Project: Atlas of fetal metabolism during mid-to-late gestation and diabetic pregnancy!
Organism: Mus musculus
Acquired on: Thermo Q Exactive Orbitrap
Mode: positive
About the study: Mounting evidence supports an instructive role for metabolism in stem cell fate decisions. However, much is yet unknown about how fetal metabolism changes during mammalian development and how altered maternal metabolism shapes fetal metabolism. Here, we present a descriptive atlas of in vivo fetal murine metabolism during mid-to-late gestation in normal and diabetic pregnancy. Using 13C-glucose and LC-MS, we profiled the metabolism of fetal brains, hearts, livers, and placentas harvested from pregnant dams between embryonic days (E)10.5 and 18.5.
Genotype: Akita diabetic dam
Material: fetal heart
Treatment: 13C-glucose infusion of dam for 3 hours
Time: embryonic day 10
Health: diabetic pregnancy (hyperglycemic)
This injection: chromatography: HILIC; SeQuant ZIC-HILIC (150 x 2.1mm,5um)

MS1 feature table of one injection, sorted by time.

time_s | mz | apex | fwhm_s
381 | 200.0586 | 4.9e4 | 32
381 | 161.1306 | 4.1e4 | 20
381 | 204.0093 | 3.7e4 | 13
381 | 156.0403 | 3.6e4 | 38
381 | 201.1234 | 3.4e4 | 26
381 | 353.1553 | 2.5e4 | 16
381 | 160.1484 | 1.9e4 | 19
381 | 244.1907 | 1.9e4 | 67
384 | 162.0846 | 2.4e5 | 13
384 | 162.0990 | 1.7e5 | 16
384 | 162.1268 | 1.4e5 | 29
384 | 162.1240 | 1.3e5 | 29
384 | 188.0352 | 1.2e5 | 23
384 | 197.0897 | 1.2e5 | 22
384 | 160.1569 | 7.3e4 | 20
384 | 342.1394 | 4.3e4 | 35
384 | 183.0514 | 3.7e4 | 19
384 | 144.0657 | 3.4e4 | 70
384 | 222.1337 | 3.3e4 | 38
384 | 243.1088 | 3.2e4 | 29
384 | 276.0478 | 2.9e4 | 16
384 | 154.0499 | 2.2e4 | 35
384 | 471.1617 | 2.2e4 | 16
384 | 256.0591 | 2.1e4 | 13
384 | 230.1023 | 2.1e4 | 41
384 | 85.0283 | 1.2e4 | 20
387 | 260.0741 | 1.9e5 | 23
387 | 220.0816 | 1.6e5 | 29
387 | 238.0921 | 7.4e4 | 35
387 | 247.1289 | 6.7e4 | 26
387 | 385.1286 | 6.1e4 | 23
387 | 364.1170 | 4.8e4 | 19
387 | 240.1079 | 3.0e4 | 19
387 | 277.0893 | 2.7e4 | 19
387 | 169.0859 | 1.5e4 | 45
387 | 396.9161 | 1.5e4 | 22
390 | 408.1657 | 5.2e4 | 16
390 | 224.0916 | 4.4e4 | 57
390 | 147.9839 | 1.8e4 | 29
390 | 276.1442 | 1.8e4 | 25
390 | 100.1126 | 1.4e4 | 35
390 | 141.0511 | 1.4e4 | 13
394 | 221.0186 | 1.4e5 | 22
394 | 157.0861 | 6.8e4 | 29
394 | 181.0083 | 5.8e4 | 19
394 | 342.2022 | 3.9e4 | 28
394 | 89.0352 | 3.3e4 | 29
394 | 243.0003 | 3.1e4 | 16
394 | 432.1065 | 2.6e4 | 19
394 | 266.1234 | 2.6e4 | 29
394 | 316.1618 | 2.4e4 | 54
394 | 230.0424 | 2.0e4 | 19
394 | 104.0596 | 1.9e4 | 70
394 | 150.0762 | 1.9e4 | 45
394 | 147.0225 | 1.1e4 | 13
397 | 192.1232 | 2.1e5 | 29
397 | 175.0966 | 1.1e5 | 25
397 | 216.0631 | 1.1e5 | 29
397 | 269.0396 | 1.1e5 | 22
397 | 162.0763 | 5.8e4 | 41
397 | 302.0998 | 5.6e4 | 19
397 | 197.0785 | 5.0e4 | 22
397 | 149.1286 | 2.5e4 | 22
397 | 262.0451 | 2.3e4 | 16
397 | 341.1552 | 2.2e4 | 26
397 | 344.0909 | 2.2e4 | 19
397 | 169.1336 | 2.1e4 | 51
397 | 212.1147 | 2.0e4 | 13
397 | 177.0867 | 1.4e4 | 19
397 | 270.1189 | 1.4e4 | 22
400 | 235.0925 | 1.2e5 | 22
400 | 352.1015 | 5.6e4 | 38
400 | 210.0763 | 5.2e4 | 48
400 | 262.1287 | 3.8e4 | 28
400 | 128.0569 | 3.8e4 | 28
400 | 204.0983 | 3.6e4 | 28
400 | 232.0603 | 3.2e4 | 22
400 | 100.0762 | 2.7e4 | 51
400 | 230.1138 | 2.6e4 | 32
400 | 430.1256 | 2.1e4 | 19
400 | 131.0817 | 1.8e4 | 25
400 | 156.1022 | 1.7e4 | 45
400 | 104.0433 | 1.5e4 | 16
403 | 286.1146 | 1.7e5 | 25
403 | 408.1436 | 6.6e4 | 28
403 | 155.0452 | 4.3e4 | 32
403 | 306.1543 | 3.9e4 | 16
403 | 247.0785 | 3.0e4 | 22
403 | 259.0927 | 3.0e4 | 22
403 | 192.0866 | 2.5e4 | 38
403 | 219.1228 | 2.5e4 | 28
403 | 277.0139 | 2.4e4 | 13
403 | 185.0561 | 2.4e4 | 19
403 | 180.0445 | 1.8e4 | 38
403 | 379.1642 | 1.8e4 | 13
403 | 174.1126 | 1.6e4 | 44
403 | 186.1239 | 1.5e4 | 45
406 | 225.0734 | 1.1e5 | 22
406 | 212.0146 | 9.4e4 | 28
406 | 413.0972 | 9.3e4 | 22
